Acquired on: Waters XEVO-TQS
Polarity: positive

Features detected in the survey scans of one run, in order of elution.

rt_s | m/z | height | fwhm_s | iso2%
250 | 57.282 | 1.6e6 | 23 | -
250 | 149.376 | 1.6e6 | 8 | -
250 | 104.354 | 1.4e6 | 10 | -
250 | 97.630 | 1.4e6 | 8 | -
250 | 171.085 | 1.3e6 | 11 | -
251 | 235.955 | 2.6e6 | 35 | -
251 | 97.886 | 2.2e6 | 18 | -
251 | 154.051 | 2.2e6 | 15 | -
251 | 91.290 | 1.7e6 | 10 | -
251 | 135.031 | 1.7e6 | 6 | -
251 | 198.942 | 1.6e6 | 20 | -
251 | 158.790 | 1.6e6 | 17 | -
251 | 139.001 | 1.4e6 | 5 | -
251 | 193.883 | 1.0e6 | 9 | -
252 | 129.971 | 3.4e6 | 31 | -
252 | 176.656 | 2.0e6 | 44 | -
252 | 140.666 | 1.7e6 | 9 | -
252 | 161.223 | 1.6e6 | 17 | -
252 | 164.681 | 1.6e6 | 22 | -
252 | 84.757 | 1.3e6 | 12 | -
253 | 98.142 | 1.9e6 | 9 | -
253 | 111.079 | 1.7e6 | 6 | -
253 | 80.850 | 1.6e6 | 18 | -
253 | 174.159 | 1.3e6 | 8 | -
254 | 103.906 | 2.6e6 | 10 | -
254 | 176.849 | 2.4e6 | 34 | -
254 | 88.087 | 1.9e6 | 8 | -
254 | 236.531 | 1.8e6 | 11 | -
254 | 120.877 | 1.5e6 | 10 | -
255 | 85.013 | 1.7e6 | 8 | -
255 | 158.597 | 1.6e6 | 18 | -
255 | 159.046 | 1.5e6 | 12 | -
255 | 88.215 | 1.2e6 | 11 | -
256 | 130.356 | 2.8e6 | 39 | -
256 | 115.690 | 2.0e6 | 13 | -
256 | 236.339 | 2.0e6 | 45 | -
256 | 193.947 | 1.9e6 | 14 | -
256 | 83.028 | 1.7e6 | 7 | -
256 | 160.647 | 1.7e6 | 22 | -
256 | 90.841 | 1.3e6 | 8 | -
256 | 175.952 | 1.3e6 | 10 | -
257 | 55.681 | 2.5e6 | 29 | -
257 | 160.711 | 2.1e6 | 10 | -
257 | 103.714 | 2.1e6 | 6 | -
257 | 120.301 | 1.9e6 | 9 | -
257 | 236.403 | 1.8e6 | 27 | -
257 | 196.572 | 1.6e6 | 8 | -
257 | 158.982 | 1.6e6 | 8 | -
257 | 56.449 | 1.6e6 | 17 | -
257 | 174.287 | 1.2e6 | 8 | -
258 | 57.986 | 4.2e6 | 8 | -
258 | 198.942 | 2.4e6 | 6 | -
258 | 116.394 | 2.0e6 | 39 | -
258 | 88.151 | 1.9e6 | 9 | -
258 | 135.863 | 1.2e6 | 7 | -
259 | 180.627 | 4.0e6 | 22 | -
259 | 236.019 | 3.0e6 | 21 | -
259 | 130.292 | 2.4e6 | 66 | -
259 | 97.118 | 2.0e6 | 11 | -
259 | 365.172 | 2.0e6 | 10 | -
259 | 69.514 | 1.9e6 | 21 | -
259 | 96.925 | 1.7e6 | 7 | -
259 | 84.949 | 1.4e6 | 14 | -
259 | 194.075 | 1.4e6 | 9 | -
260 | 149.248 | 1.7e6 | 16 | -
260 | 197.277 | 1.7e6 | 11 | -
260 | 194.011 | 1.7e6 | 19 | -
260 | 365.044 | 1.5e6 | 8 | -
260 | 69.066 | 1.2e6 | 10 | -
260 | 141.883 | 1.0e6 | 8 | -
261 | 219.049 | 3.9e6 | 14 | -
261 | 56.257 | 2.1e6 | 12 | -
261 | 153.858 | 1.9e6 | 22 | -
261 | 74.126 | 1.6e6 | 8 | -
262 | 236.083 | 2.8e6 | 46 | -
262 | 58.499 | 2.5e6 | 23 | -
262 | 154.243 | 2.3e6 | 15 | -
262 | 154.115 | 1.7e6 | 22 | -
262 | 116.458 | 1.2e6 | 8 | -
263 | 130.227 | 2.9e6 | 53 | -
263 | 103.778 | 2.5e6 | 23 | -
263 | 110.951 | 1.8e6 | 16 | -
263 | 73.869 | 1.5e6 | 6 | -
264 | 154.435 | 2.4e6 | 14 | -
264 | 134.838 | 2.2e6 | 12 | -
264 | 153.730 | 2.1e6 | 13 | -
264 | 133.237 | 1.9e6 | 14 | -
264 | 99.871 | 1.6e6 | 10 | -
264 | 246.008 | 1.5e6 | 10 | -
264 | 176.785 | 1.5e6 | 11 | -
264 | 73.805 | 1.5e6 | 11 | -
264 | 87.895 | 1.4e6 | 12 | -
265 | 129.843 | 2.6e6 | 63 | -
265 | 164.745 | 2.0e6 | 31 | -
265 | 246.072 | 1.8e6 | 7 | -
265 | 55.616 | 1.8e6 | 27 | -
265 | 70.411 | 1.8e6 | 9 | -
265 | 176.849 | 1.7e6 | 11 | -
265 | 153.666 | 1.7e6 | 7 | -
265 | 183.829 | 1.4e6 | 7 | -
